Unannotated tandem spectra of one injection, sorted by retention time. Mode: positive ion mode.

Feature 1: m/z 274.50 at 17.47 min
57.0689  3%
149.0233  100%
150.0259  11%
205.0868  6%
251.1971  3%
256.3007  20%

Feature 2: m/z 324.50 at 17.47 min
58.0640  4%
91.0531  14%
187.1116  12%
197.9283  3%
212.2364  20%
213.2419  4%
269.1865  5%
277.2208  3%
279.2255  4%
299.2137  5%
304.2993  100%
305.3004  29%
306.3053  4%
309.2241  3%
312.3308  4%
314.3388  3%
315.1943  21%
316.1998  8%
317.1117  3%
321.1408  3%

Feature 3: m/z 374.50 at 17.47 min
85.0296  22%
105.0719  59%
129.0545  19%
145.1012  30%
147.1169  24%
149.0244  48%
157.1032  20%
159.1163  47%
161.1337  17%
173.1338  31%
199.1498  17%
213.1721  23%
249.1171  23%
251.2045  19%
253.1940  20%
255.2134  20%
282.2773  26%
296.2940  100%
315.2231  18%
341.0971  18%
355.0790  19%
355.1136  20%
355.2600  26%
359.1982  21%
365.2787  17%
367.2505  42%
369.1709  39%
371.2277  23%

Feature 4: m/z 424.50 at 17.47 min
105.0694  21%
113.0586  4%
133.0974  6%
145.1009  5%
147.1143  5%
157.0999  5%
159.1155  20%
161.1318  7%
173.1318  7%
179.1062  6%
199.1469  6%
213.1636  8%
355.2666  13%
379.3036  8%
380.3094  5%
385.2060  5%
397.3098  100%
398.3141  35%
399.3121  6%
403.2223  6%
405.1462  20%
406.1545  6%
406.2644  7%
407.1400  16%
415.3202  79%
416.3244  25%
417.3286  6%
421.2433  4%

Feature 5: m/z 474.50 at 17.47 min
86.0971  7%
104.1076  33%
105.1110  4%
124.9999  10%
166.0628  4%
184.0730  100%
185.0758  26%
186.0786  3%
258.1109  7%
313.2741  40%
314.2774  12%
419.2572  5%
436.2838  8%
454.2941  19%
455.3000  8%
462.2946  3%

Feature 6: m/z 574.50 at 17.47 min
104.1077  12%
184.0739  33%
459.2576  8%
496.3420  44%
497.3434  14%
499.2252  9%
509.2443  4%
514.2388  5%
516.3099  9%
518.3264  18%
519.3295  6%
525.2426  4%
534.3031  8%
552.3469  10%
553.3448  4%
558.2967  34%
559.3010  10%
560.3057  8%
561.3117  5%
562.3270  10%
563.3350  7%
564.3314  5%
565.3401  4%
568.3384  9%
569.3376  6%
570.3587  100%
571.3569  38%
572.3687  6%

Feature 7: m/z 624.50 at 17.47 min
104.1059  8%
221.0848  9%
355.0722  36%
356.0675  12%
357.0739  7%
475.2257  21%
496.3376  6%
518.3187  12%
530.2037  16%
534.2979  100%
535.2963  26%
536.2906  8%
549.2450  6%
557.1712  11%
558.3223  8%
602.2759  7%
607.3072  7%
608.3074  32%
609.2267  6%
609.3157  12%
610.1881  53%
611.1826  38%
612.1841  19%
613.1770  12%
614.1855  8%
616.1791  59%
617.1798  30%
618.1888  10%

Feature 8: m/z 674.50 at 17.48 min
184.0705  22%
341.0171  10%
355.0638  10%
429.0887  19%
459.2493  7%
475.2188  23%
518.3253  14%
530.2084  18%
532.1946  8%
534.2913  100%
535.2914  54%
536.2975  12%
610.1384  8%
614.1674  11%
616.1750  68%
617.1864  27%
618.1750  9%
619.1754  7%
652.3022  8%
653.3890  15%
654.1442  30%
654.3365  8%
659.2574  8%
661.1207  7%
663.4216  8%
664.4140  8%
666.1838  9%
668.1824  8%

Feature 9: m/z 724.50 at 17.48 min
162.9573  4%
184.0733  70%
185.0761  6%
227.2054  4%
454.2958  4%
475.2263  7%
496.3323  4%
518.3181  6%
530.2056  10%
531.2082  5%
534.2911  55%
535.2928  14%
536.2939  5%
592.2670  4%
682.4592  8%
683.4551  5%
701.5627  5%
702.5469  5%
703.2828  4%
703.5718  100%
704.5731  61%
705.5908  13%
706.5235  4%
707.3303  4%
709.3005  4%
714.4648  4%
719.4656  4%
719.5027  4%

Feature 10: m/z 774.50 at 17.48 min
184.0735  72%
475.2182  14%
496.3422  8%
503.1096  8%
518.3220  23%
519.3319  8%
530.2009  10%
531.2120  9%
534.2922  100%
535.2976  23%
536.2963  13%
753.4744  12%
756.5551  28%
757.5433  11%
758.2181  32%
758.5622  22%
759.2239  12%
759.5816  18%
760.1058  8%
760.2209  13%
760.5763  66%
761.5859  29%
762.5684  9%
763.5136  11%
767.5125  8%
768.5695  9%
769.5591  10%
771.4953  8%

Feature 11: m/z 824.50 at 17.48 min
104.1070  5%
184.0757  17%
475.2251  14%
476.2294  10%
492.2454  4%
496.3475  7%
514.2347  4%
515.2408  5%
518.3220  49%
519.3237  13%
530.2136  13%
532.5884  6%
534.2974  100%
535.2985  37%
536.2988  16%
537.3074  5%
806.5754  38%
807.5760  17%
808.5874  10%
810.5920  10%
811.6119  8%
812.6037  5%
814.0321  5%
817.4433  6%
818.3643  13%
819.3970  4%
820.5164  5%
822.5615  9%

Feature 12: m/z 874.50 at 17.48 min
454.2917  8%
459.2469  4%
475.2212  9%
476.2264  4%
496.3332  8%
518.3181  25%
519.3338  7%
520.3188  4%
530.2175  4%
534.2945  100%
535.2949  29%
536.2953  13%
537.2847  4%
592.2657  4%
616.1757  6%
850.5958  4%
851.5380  4%
852.5077  5%
853.4853  4%
855.4157  5%
858.5432  4%
862.5320  4%
865.5362  5%
866.4546  4%
868.4159  4%
868.4915  6%
869.4706  9%
871.4710  4%

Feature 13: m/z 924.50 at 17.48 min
104.1076  3%
454.2942  11%
471.2852  6%
475.2178  6%
492.2517  6%
496.3376  100%
497.3438  29%
498.3355  4%
518.3220  91%
519.3270  15%
530.2133  5%
534.2961  88%
535.2966  32%
536.2919  13%
616.1778  4%
903.5063  4%
905.9478  5%
906.2717  5%
906.4674  4%
908.5711  6%
911.4189  3%
912.6454  4%
913.8507  4%
918.3773  3%
920.4834  5%
920.9468  4%
921.4269  4%
921.9780  4%

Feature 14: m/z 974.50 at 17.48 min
184.0733  5%
459.2466  4%
475.2198  11%
478.3330  6%
496.3361  60%
497.3424  26%
498.3398  6%
518.3149  39%
519.3284  13%
530.2078  9%
531.2122  3%
534.2934  100%
535.2913  33%
536.2885  18%
950.6514  3%
951.6204  3%
961.4970  4%
965.4860  3%
972.6296  4%

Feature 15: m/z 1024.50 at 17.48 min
475.2198  6%
496.3390  5%
518.3264  22%
519.3272  6%
530.2059  4%
534.2977  95%
535.3000  34%
536.3000  13%
592.2630  4%
992.1113  4%
1001.6943  7%
1002.6283  8%
1003.1667  3%
1004.1546  5%
1004.5723  7%
1005.4487  4%
1005.5541  4%
1005.6464  4%
1009.5734  11%
1010.5392  7%
1011.5877  8%
1012.6233  4%
1013.6563  100%
1014.6660  61%
1015.6687  28%
1016.6623  9%
1017.7071  4%
1021.8081  4%

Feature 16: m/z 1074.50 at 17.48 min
475.2284  7%
496.3368  9%
518.3146  10%
530.2168  8%
534.2971  100%
535.3033  38%
536.2914  11%
584.3290  8%
1050.6688  5%
1052.5829  8%
1053.6271  6%
1054.5737  6%
1057.5980  5%
1058.6294  10%
1062.5620  5%
1063.2288  5%
1063.6727  11%
1064.4459  5%
1064.6752  8%
1065.7307  5%
1066.7063  6%
1067.4871  6%
1067.6830  6%
1069.4652  5%
1070.4691  10%
1070.7677  5%
1071.5712  6%
1072.5389  11%

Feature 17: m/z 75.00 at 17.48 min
53.0025  9%
53.0382  8%
56.0483  6%
58.0661  4%
59.0487  100%
60.0499  11%
60.0798  8%
61.0295  11%
65.0377  4%
69.0450  17%
72.0807  6%
73.0645  6%

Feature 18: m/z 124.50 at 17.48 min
51.0228  5%
55.0549  6%
58.0650  60%
59.0489  35%
59.0720  22%
60.0470  5%
61.0300  9%
65.0380  16%
67.0539  6%
70.0639  7%
72.0817  10%
73.0670  12%
77.0385  8%
80.0472  6%
81.0703  6%
91.0553  10%
93.0352  5%
95.0422  5%
107.0755  12%
108.0786  6%
109.0097  10%
114.0882  11%
117.0594  4%
118.0850  100%
119.0893  13%
120.0800  6%
121.0302  16%
122.0930  8%

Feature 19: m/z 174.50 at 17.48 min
57.0700  10%
59.0522  13%
73.0659  10%
77.0382  17%
79.0546  15%
102.0929  12%
105.0715  22%
112.8947  14%
117.0618  12%
118.0834  22%
119.0851  10%
121.0287  10%
128.0625  11%
130.0640  17%
133.0668  17%
135.0440  32%
135.0941  14%
145.0920  12%
149.0240  65%
152.1437  14%
156.0854  12%
158.0992  12%
158.1545  100%
159.0686  11%
162.1006  12%
163.0410  18%
163.1222  10%
170.0974  23%

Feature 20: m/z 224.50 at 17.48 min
57.0716  17%
69.0710  17%
73.0663  17%
77.0399  21%
91.0538  30%
93.0711  21%
117.0701  26%
121.1035  21%
128.0669  19%
129.0702  21%
131.0950  17%
133.1020  18%
145.1029  28%
149.0241  100%
158.0305  17%
159.0680  37%
161.0959  18%
165.0576  36%
169.1001  15%
205.1609  87%
206.1649  19%
211.1418  18%
214.0916  21%
217.1081  18%
219.1742  35%
220.1884  30%
221.1681  16%
222.1169  23%

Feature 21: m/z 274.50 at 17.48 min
57.0708  3%
121.0306  3%
149.0248  100%
150.0297  12%
201.0482  3%
205.0883  6%
255.2387  4%
256.3015  17%
257.3075  5%
270.2819  3%

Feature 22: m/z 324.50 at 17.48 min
58.0651  4%
91.0539  12%
187.1128  8%
199.1153  3%
212.2356  18%
277.2159  7%
285.1947  4%
295.2265  4%
297.2540  5%
301.2158  3%
302.3092  4%
304.2986  100%
305.3004  34%
306.3046  4%
307.2412  3%
308.2420  3%
312.3197  7%
313.2733  5%
314.3422  7%
315.1940  23%
316.1984  3%
317.1183  4%

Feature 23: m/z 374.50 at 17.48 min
85.0287  21%
105.0688  50%
117.0672  19%
121.0648  22%
129.0541  24%
131.0838  25%
133.0981  45%
145.1002  34%
147.1170  21%
149.0232  63%
159.1151  72%
161.1319  26%
173.1347  25%
199.1472  27%
213.1633  20%
249.1089  27%
267.0013  19%
296.2923  100%
351.1929  20%
351.9348  22%
353.1651  20%
355.0670  32%
355.2602  25%
366.2928  25%
367.2428  30%
369.1655  50%
371.2329  28%
371.3260  21%

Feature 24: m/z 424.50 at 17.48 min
105.0694  20%
113.0573  6%
133.0991  5%
145.1000  7%
147.1158  5%
157.1014  5%
159.1165  19%
161.1335  6%
173.1304  5%
177.1261  5%
179.1069  6%
199.1490  7%
213.1648  7%
241.1923  6%
255.2095  7%
355.2610  12%
379.3010  9%
397.3102  100%
398.3149  35%
399.3191  6%
402.2280  6%
403.2081  6%
405.1446  23%
407.1340  12%
415.3186  71%
416.3223  26%
417.3247  5%
422.3275  5%

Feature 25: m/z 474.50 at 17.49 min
86.0972  6%
104.1079  35%
105.1116  5%
125.0014  10%
166.0650  5%
184.0741  100%
185.0780  21%
186.0790  4%
258.1129  8%
313.2761  36%
314.2802  9%
419.2590  5%
436.2854  4%
454.2970  11%
455.3020  4%

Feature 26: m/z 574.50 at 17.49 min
104.1080  17%
184.0747  40%
459.2487  15%
475.2237  7%
496.3410  94%
497.3456  31%
498.3461  6%
499.2279  7%
509.2534  6%
516.3076  13%
518.3248  30%
519.3286  10%
534.2917  18%
535.2986  5%
552.3488  8%
553.3390  5%
555.2795  5%
558.2965  28%
559.2981  7%
560.3155  6%
562.3284  9%
563.3326  7%
564.3397  9%
568.3323  6%
569.3472  5%
570.3577  100%
571.3610  39%
572.3600  8%

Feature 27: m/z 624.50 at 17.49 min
104.1063  7%
221.0839  9%
281.0510  6%
355.0667  22%
356.0648  7%
357.0677  5%
459.2411  6%
475.2205  18%
496.3384  12%
518.3243  13%
519.3219  5%
534.2949  100%
535.2938  33%
536.2885  14%
557.1629  5%
602.2755  5%
606.3527  5%
608.2277  12%
608.3108  14%
609.3214  8%
610.1910  40%
611.1846  13%
612.1708  12%
613.1839  7%
614.1879  5%
616.1730  38%
617.1860  16%
618.1755  5%

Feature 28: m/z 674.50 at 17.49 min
104.1083  6%
184.0735  7%
221.0850  5%
227.2016  5%
341.0191  4%
355.0683  5%
429.0826  9%
430.0908  6%
475.2212  15%
496.3416  7%
518.3222  9%
519.3328  4%
530.2050  8%
534.2958  100%
535.2986  28%
536.2967  15%
537.2838  4%
616.1719  27%
617.1735  12%
618.1948  5%
651.3772  4%
654.1298  8%
661.4684  4%
666.1962  9%
668.1923  5%
669.2933  4%
670.4697  4%
672.1510  4%

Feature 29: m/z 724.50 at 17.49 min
104.1060  5%
184.0735  82%
185.0753  4%
459.2568  4%
475.2255  12%
476.2241  3%
518.3223  11%
530.1936  7%
534.2947  68%
535.2936  23%
536.2992  10%
592.2568  4%
594.2617  4%
682.4622  5%
701.5604  8%
702.1487  4%
702.4582  3%
702.5389  3%
703.5715  100%
704.5757  61%
705.5716  8%
706.5836  4%
709.2725  4%
709.4042  5%
711.5557  5%
717.5898  3%
718.3428  4%
718.5035  3%

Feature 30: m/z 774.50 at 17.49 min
104.1080  6%
184.0748  45%
459.2529  7%
475.2209  14%
496.3394  10%
518.3193  33%
519.3276  9%
534.2978  100%
535.2980  36%
536.2961  12%
608.2264  6%
740.5000  5%
753.4963  8%
754.4782  5%
756.0887  5%
756.5479  8%
758.0793  5%
758.2182  12%
758.5679  15%
759.2335  9%
759.5767  9%
760.0917  7%
760.2214  8%
760.5905  49%
761.5916  17%
762.5153  5%
762.5630  5%
769.4774  6%

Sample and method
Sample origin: Homo sapiens
Mass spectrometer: TripleTOF 5600+
Study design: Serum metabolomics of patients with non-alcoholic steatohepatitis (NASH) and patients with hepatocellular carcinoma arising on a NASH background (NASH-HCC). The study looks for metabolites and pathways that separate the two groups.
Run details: clinical group: NASH without carcinoma; material: serum; method: SWATH positive mode
Title: Metabolomics and Lipidomics Screening Reveal Reprogrammed Signaling Pathways toward Cancer Development in Non-Alcoholic Steatohepatitis
MassIVE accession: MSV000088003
